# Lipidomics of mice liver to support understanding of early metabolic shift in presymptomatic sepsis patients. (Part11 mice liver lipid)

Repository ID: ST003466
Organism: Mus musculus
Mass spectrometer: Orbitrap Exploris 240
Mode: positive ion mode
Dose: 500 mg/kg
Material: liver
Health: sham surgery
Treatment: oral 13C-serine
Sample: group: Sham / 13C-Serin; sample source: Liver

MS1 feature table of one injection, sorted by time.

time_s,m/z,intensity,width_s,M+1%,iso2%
795,839.866,4.6e5,7,-,-
795,788.956,4.5e5,5,-,-
795,748.662,4.4e5,5,-,-
795,750.108,4.1e5,3,-,-
795,818.226,3.7e5,5,-,-
795,496.421,3.3e5,5,-,-
795,774.458,7.7e5,6,-,-
795,803.214,7.3e5,2,-,-
795,754.890,7.2e5,7,-,-
795,839.618,6.7e5,8,-,-
795,763.067,6.6e5,7,-,-
795,821.479,6.4e5,8,-,-
795,751.556,5.7e5,9,-,-
795,852.624,5.6e5,10,-,-
795,915.676,5.3e5,5,-,-
795,814.477,5.2e5,8,-,-
795,778.074,5.0e5,5,-,-
795,814.349,4.8e5,6,-,-
795,1125.831,4.8e5,9,-,-
795,854.376,4.8e5,5,-,-
795,755.112,4.6e5,7,-,-
795,867.634,4.5e5,5,72,-
795,766.121,4.5e5,9,-,-
795,766.342,4.3e5,6,-,-
795,852.498,4.3e5,4,-,-
795,857.634,4.2e5,10,-,-
795,808.845,4.0e5,7,-,-
795,913.668,3.9e5,5,-,-
795,786.705,3.8e5,9,-,-
795,863.504,3.7e5,7,-,-
795,757.685,3.6e5,7,-,-
795,783.078,3.6e5,7,-,-
796,808.593,8.4e5,14,65,-
796,787.079,7.9e5,8,-,-
796,797.963,7.6e5,5,-,-
796,827.108,6.4e5,7,-,-
796,767.897,5.6e5,9,-,-
796,823.228,5.6e5,7,60,-
796,790.705,5.6e5,10,-,-
796,779.243,5.5e5,9,-,-
796,783.453,5.5e5,8,-,-
796,762.896,4.9e5,7,110,-
796,749.887,4.7e5,9,-,-
796,828.733,4.7e5,9,-,-
796,810.845,4.7e5,5,-,-
796,794.459,4.5e5,7,-,-
796,1140.340,4.2e5,9,94,-
796,894.660,4.2e5,10,-,-
796,745.435,3.7e5,4,-,-
796,845.369,3.5e5,5,-,-
797,775.908,7.7e5,8,-,-
797,792.461,6.7e5,7,-,-
797,740.435,6.6e5,6,-,-
797,818.564,6.0e5,3,-,-
797,822.603,5.9e5,9,-,-
797,965.709,5.7e5,3,-,-
797,792.332,5.6e5,7,-,-
797,872.681,5.4e5,3,-,-
797,772.901,5.2e5,7,-,-
797,803.469,5.1e5,7,-,-
797,780.908,5.0e5,7,-,-
797,843.495,4.9e5,9,-,-
797,825.230,4.7e5,8,-,-
797,881.646,4.7e5,7,-,-
797,927.690,4.4e5,10,-,-
797,856.129,4.4e5,5,-,-
797,817.977,4.3e5,5,-,-
797,738.657,4.2e5,5,-,-
797,888.650,4.1e5,5,-,-
797,757.892,3.8e5,5,-,-
797,747.057,3.7e5,7,-,-
797,900.708,8.5e5,6,61,-
797,764.568,8.4e5,15,-,-
797,782.575,7.3e5,9,-,-
797,823.355,6.4e5,3,-,-
797,805.096,6.4e5,8,-,-
797,751.776,5.7e5,7,-,-
797,1154.853,5.7e5,6,-,-
797,806.968,5.6e5,8,-,-
797,748.440,5.5e5,7,-,-
797,780.685,5.5e5,6,-,-
797,827.233,5.4e5,6,-,-
797,830.489,5.3e5,7,-,-
797,812.223,5.0e5,9,-,-
797,834.238,4.8e5,7,-,-
797,753.332,4.6e5,5,-,-
797,836.117,4.6e5,7,-,-
797,841.616,4.5e5,5,-,-
797,841.743,4.3e5,5,-,-
797,798.474,4.2e5,6,-,-
797,870.637,3.9e5,7,-,-
797,777.948,3.9e5,3,-,-
797,844.996,3.9e5,5,-,-
797,761.343,3.7e5,7,-,-
797,848.747,3.5e5,8,-,-
797,760.117,3.3e5,5,-,-
797,865.575,3.2e5,3,-,-
797,758.005,3.0e5,8,-,-
797,798.809,2.9e5,4,-,-
798,844.647,1.2e6,6,49,-
798,777.686,8.4e5,3,-,-
798,819.725,7.9e5,7,-,-
798,748.551,7.8e5,7,-,-
798,830.608,6.9e5,18,-,-
798,814.223,6.3e5,7,-,-
798,806.715,6.2e5,7,-,-
798,749.998,6.2e5,9,-,-
798,769.234,6.1e5,6,113,-
798,821.355,6.0e5,7,-,-
798,785.917,5.9e5,5,58,-
798,839.742,5.4e5,9,-,-
798,793.916,5.3e5,6,-,-
798,793.695,5.3e5,8,-,-
798,784.954,5.2e5,8,-,-
798,825.106,5.1e5,9,-,-
798,782.466,5.1e5,5,-,-
798,817.725,5.0e5,5,-,-
798,776.244,5.0e5,5,-,-
798,759.780,5.0e5,6,-,-
798,763.117,4.7e5,5,-,-
798,810.472,4.4e5,4,-,-
798,756.337,4.3e5,6,94,-
798,792.209,4.2e5,5,-,-
798,754.669,3.9e5,7,179,-
798,1155.357,3.9e5,3,-,-
798,786.830,3.6e5,3,-,-
798,774.349,3.6e5,5,-,-
798,850.498,3.6e5,8,-,-
798,843.120,3.6e5,7,-,-
798,856.006,3.3e5,4,-,-
799,785.581,1.0e6,7,-,-
799,810.599,8.4e5,15,81,-
799,849.599,8.3e5,6,60,-
799,788.578,7.6e5,9,-,-
799,766.235,6.9e5,9,86,-
799,777.460,6.8e5,7,-,-
799,795.256,6.7e5,5,134,-
799,801.466,6.6e5,6,-,-
799,761.227,6.6e5,7,-,-
799,783.910,6.4e5,10,-,-
799,815.975,6.3e5,8,-,-
799,784.132,6.1e5,5,-,-
799,819.605,5.9e5,10,-,-
799,792.137,5.9e5,4,-,-
799,826.982,5.8e5,8,-,-
799,759.671,5.6e5,6,-,-
799,814.596,5.5e5,6,-,-
799,796.919,5.4e5,8,-,-
799,746.554,5.4e5,6,-,-
799,826.857,5.3e5,7,-,-
799,794.209,5.3e5,8,-,-
799,828.609,5.3e5,8,-,-
799,771.012,5.1e5,9,-,-
799,741.548,4.8e5,9,-,-
799,854.251,4.8e5,8,-,-
799,769.347,4.6e5,8,-,-
799,756.226,4.6e5,7,179,-
799,771.123,4.5e5,4,-,-
799,793.961,4.4e5,7,-,-
799,764.454,4.4e5,4,-,-
799,795.963,4.3e5,8,-,-
799,826.609,4.1e5,9,-,-
799,939.098,4.1e5,4,-,-
799,787.469,4.0e5,5,-,-
799,764.676,3.9e5,9,-,-
799,761.117,3.9e5,6,142,-
799,801.215,3.8e5,7,-,-
799,1155.106,3.5e5,10,-,-
799,745.051,3.3e5,10,-,-
799,785.800,3.1e5,5,-,-
799,1038.769,3.0e5,5,-,-
799,777.574,7.8e5,9,-,-
799,801.706,7.1e5,3,-,-
799,950.705,6.5e5,5,-,-
799,819.485,6.5e5,3,-,-
799,779.019,6.2e5,5,-,-
799,767.678,6.1e5,4,95,-
799,767.788,6.1e5,6,-,-
799,834.115,5.6e5,9,-,-
799,782.353,5.5e5,4,-,-
799,843.370,5.3e5,10,-,-
799,804.928,5.1e5,7,87,-
799,808.477,5.0e5,5,-,-
799,861.507,4.8e5,4,-,-
799,788.914,4.7e5,7,-,-
799,796.807,4.6e5,5,-,-
799,772.459,4.4e5,6,82,-
799,832.112,4.3e5,3,-,-
799,787.246,4.1e5,7,-,-
799,762.670,4.1e5,6,-,-
799,879.647,4.1e5,7,-,-
799,785.689,4.0e5,7,-,-
799,775.792,3.9e5,5,-,-
799,1169.363,3.8e5,7,-,-
799,1183.876,3.6e5,5,-,-
799,753.111,3.5e5,7,-,-
799,754.058,3.4e5,5,-,-
799,879.521,3.3e5,5,-,-
799,803.149,2.9e5,6,-,-
800,848.659,1.3e6,5,57,-
